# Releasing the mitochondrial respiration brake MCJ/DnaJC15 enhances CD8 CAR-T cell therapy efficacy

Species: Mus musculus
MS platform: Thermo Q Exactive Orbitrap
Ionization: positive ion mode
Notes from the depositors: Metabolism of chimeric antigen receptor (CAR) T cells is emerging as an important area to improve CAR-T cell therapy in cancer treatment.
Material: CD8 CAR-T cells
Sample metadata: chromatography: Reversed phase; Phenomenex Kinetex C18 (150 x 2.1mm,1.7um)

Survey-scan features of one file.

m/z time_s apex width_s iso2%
120.029 227 2.5e5 2 -
423.743 227 2.2e5 2 -
480.714 227 1.9e5 2 -
94.546 228 1.3e6 2 -
181.014 228 1.3e6 2 -
91.006 228 1.2e6 1 -
328.915 228 1.2e6 3 -
100.014 228 1.2e6 2 -
493.713 228 1.1e6 2 -
112.517 228 1.1e6 2 -
101.509 228 1.1e6 2 -
140.962 228 1.1e6 2 -
143.981 228 1.1e6 2 -
69.994 228 1.0e6 2 -
99.014 228 9.4e5 1 -
114.558 228 8.1e5 2 -
100.011 228 8.0e5 2 -
187.981 228 7.4e5 2 -
190.978 228 7.3e5 1 -
92.006 228 7.2e5 1 -
420.745 228 7.0e5 2 -
132.032 228 6.5e5 2 -
332.911 228 6.3e5 1 -
432.258 228 6.2e5 2 -
120.526 228 6.2e5 2 -
291.885 228 6.1e5 1 -
401.762 228 5.7e5 2 -
185.997 228 5.6e5 2 -
412.740 228 5.5e5 2 -
416.743 228 5.2e5 2 -
98.961 228 5.2e5 2 -
78.999 228 4.8e5 2 -
809.531 228 4.8e5 2 -
273.917 228 4.4e5 2 -
83.536 228 4.3e5 1 -
248.165 228 4.2e5 2 -
83.038 228 4.2e5 2 -
142.984 228 4.1e5 1 -
514.226 228 3.9e5 2 -
182.022 228 3.7e5 2 -
224.989 228 3.5e5 4 -
882.495 228 3.4e5 3 98
70.991 228 3.4e5 1 -
74.531 228 3.3e5 2 -
255.939 228 3.3e5 1 -
99.012 228 3.3e5 1 -
307.900 228 3.2e5 1 -
101.010 228 3.2e5 2 -
208.015 228 2.9e5 2 -
423.286 228 2.9e5 2 -
314.943 228 2.8e5 2 -
213.010 228 2.8e5 1 -
160.984 228 2.7e5 2 -
370.355 228 2.6e5 8 -
285.894 228 2.5e5 2 -
184.485 228 2.5e5 2 -
169.984 228 2.5e5 2 -
421.278 228 2.4e5 3 -
475.740 228 2.3e5 2 -
119.957 228 2.1e5 2 -
296.966 228 2.0e5 2 -
147.952 228 1.9e5 1 -
442.733 228 1.8e5 1 -
580.361 228 1.8e5 5 -
822.530 228 1.4e5 3 -
159.969 228 1.3e6 4 -
492.714 228 1.3e6 2 -
138.995 228 9.5e5 3 -
418.250 228 8.6e5 2 -
90.007 228 8.5e5 7 -
483.727 228 8.1e5 2 -
70.013 228 7.2e5 2 -
161.970 228 7.1e5 2 -
123.040 228 6.8e5 2 -
211.011 228 6.6e5 2 -
422.762 228 6.4e5 2 -
77.999 228 6.4e5 5 -
120.026 228 6.2e5 2 -
224.012 228 5.8e5 2 -
492.215 228 5.7e5 2 -
312.943 228 5.4e5 2 -
91.028 228 5.3e5 2 -
74.032 228 5.1e5 2 -
484.728 228 5.0e5 2 -
84.960 228 4.6e5 1 -
157.989 228 4.2e5 2 -
310.162 228 3.7e5 3 -
286.892 228 3.6e5 1 -
97.969 228 3.6e5 2 -
122.964 228 3.6e5 3 -
416.245 228 3.6e5 2 -
101.012 228 3.6e5 2 -
93.503 228 3.5e5 2 -
161.995 228 3.2e5 2 -
200.996 228 3.1e5 5 -
133.975 228 3.0e5 1 -
83.517 228 2.9e5 3 -
103.032 228 2.9e5 2 -
175.492 228 2.9e5 2 -
311.162 228 2.8e5 2 -
